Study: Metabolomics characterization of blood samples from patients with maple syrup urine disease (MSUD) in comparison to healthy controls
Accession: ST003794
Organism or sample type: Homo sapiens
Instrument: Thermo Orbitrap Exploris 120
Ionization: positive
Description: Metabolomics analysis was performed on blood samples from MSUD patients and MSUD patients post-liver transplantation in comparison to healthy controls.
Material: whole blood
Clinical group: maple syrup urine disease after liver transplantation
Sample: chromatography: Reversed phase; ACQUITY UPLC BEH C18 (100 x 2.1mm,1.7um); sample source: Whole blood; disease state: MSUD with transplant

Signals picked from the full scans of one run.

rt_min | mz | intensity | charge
1.36 | 477.832 | 9.9e4 | -
1.37 | 216.054 | 1.7e5 | -
1.37 | 263.197 | 1.5e5 | -
1.37 | 87.094 | 1.2e5 | -
1.37 | 319.116 | 1.2e5 | -
1.38 | 432.238 | 1.9e5 | -
1.38 | 234.065 | 1.5e5 | -
1.38 | 255.232 | 1.3e5 | -
1.38 | 277.024 | 1.3e5 | -
1.38 | 447.203 | 1.2e5 | -
1.38 | 362.114 | 1.1e5 | -
1.38 | 347.149 | 9.9e4 | -
1.39 | 379.104 | 9.5e4 | -
1.39 | 329.096 | 9.8e4 | -
1.39 | 388.611 | 2.8e5 | -
1.39 | 234.027 | 1.6e5 | -
1.39 | 84.045 | 1.2e5 | -
1.39 | 297.083 | 1.1e5 | -
1.40 | 140.996 | 2.0e5 | -
1.40 | 125.986 | 3.5e5 | -
1.41 | 262.128 | 1.2e5 | -
1.42 | 186.981 | 4.3e5 | -
1.42 | 143.959 | 2.6e5 | -
1.42 | 81.521 | 3.4e5 | -
1.42 | 79.520 | 1.0e5 | -
1.43 | 388.110 | 1.0e6 | -
1.43 | 389.107 | 1.2e5 | -
1.43 | 236.938 | 1.2e5 | -
1.43 | 204.089 | 1.0e5 | -
1.43 | 132.105 | 9.8e5 | -
1.44 | 144.957 | 2.7e5 | -
1.44 | 132.099 | 8.8e5 | -
1.44 | 132.111 | 1.3e5 | -
1.45 | 118.086 | 6.7e5 | 1
1.45 | 70.013 | 4.6e5 | -
1.46 | 135.945 | 4.5e5 | -
1.46 | 130.967 | 2.2e5 | -
1.46 | 163.965 | 1.8e5 | -
1.46 | 454.816 | 1.7e5 | -
1.46 | 132.107 | 3.7e5 | -
1.47 | 132.105 | 5.6e5 | -
1.47 | 216.134 | 1.4e5 | -
1.48 | 184.986 | 1.0e6 | -
1.48 | 141.959 | 7.5e5 | -
1.48 | 162.967 | 2.8e5 | -
1.48 | 156.966 | 1.6e5 | -
1.48 | 293.085 | 9.5e4 | -
1.49 | 118.086 | 6.6e5 | -
1.49 | 159.969 | 4.6e5 | -
1.49 | 405.010 | 1.2e5 | -
1.49 | 118.943 | 1.0e5 | -
1.49 | 344.014 | 1.3e5 | -
1.50 | 123.055 | 4.8e5 | -
1.50 | 349.018 | 2.0e5 | -
1.50 | 331.045 | 1.1e5 | -
1.51 | 235.092 | 1.3e6 | -
1.51 | 118.086 | 7.2e5 | -
1.51 | 160.060 | 1.5e5 | -
1.51 | 317.084 | 1.4e5 | -
1.51 | 232.980 | 2.6e5 | -
1.52 | 101.096 | 3.3e5 | -
1.52 | 175.031 | 2.5e5 | -
1.52 | 293.107 | 1.4e5 | -
1.52 | 268.104 | 4.1e5 | 1
1.52 | 448.291 | 3.1e5 | 1
1.52 | 153.956 | 2.5e5 | -
1.52 | 526.954 | 2.0e5 | -
1.52 | 367.991 | 1.5e5 | -
1.52 | 236.096 | 1.2e5 | -
1.52 | 209.964 | 1.1e5 | -
1.52 | 136.062 | 1.0e5 | -
1.52 | 74.096 | 1.2e6 | -
1.52 | 118.086 | 7.2e5 | -
1.52 | 295.102 | 3.6e5 | -
1.52 | 347.012 | 2.0e5 | 1
1.53 | 428.037 | 8.8e5 | 1
1.53 | 123.055 | 5.1e5 | 1
1.53 | 223.988 | 3.9e5 | -
1.53 | 293.109 | 1.8e5 | -
1.53 | 294.096 | 1.7e5 | -
1.53 | 560.079 | 1.6e5 | -
1.54 | 161.970 | 4.4e5 | -
1.54 | 128.019 | 2.8e5 | -
1.54 | 74.096 | 1.2e6 | 1
1.54 | 266.967 | 8.7e5 | -
1.54 | 606.920 | 5.5e5 | 1
1.54 | 163.940 | 5.2e5 | -
1.54 | 123.055 | 4.8e5 | 1
1.54 | 365.883 | 3.0e5 | -
1.54 | 114.972 | 3.0e5 | -
1.54 | 181.951 | 2.4e5 | -
1.54 | 293.087 | 1.5e5 | -
1.54 | 80.050 | 1.0e5 | -
1.55 | 176.972 | 9.0e5 | -
1.55 | 204.967 | 2.9e5 | -
1.55 | 482.811 | 2.8e5 | -
1.55 | 184.961 | 1.3e5 | -
1.55 | 372.545 | 8.2e5 | -
1.55 | 373.047 | 1.8e5 | -
1.56 | 336.104 | 9.5e5 | -
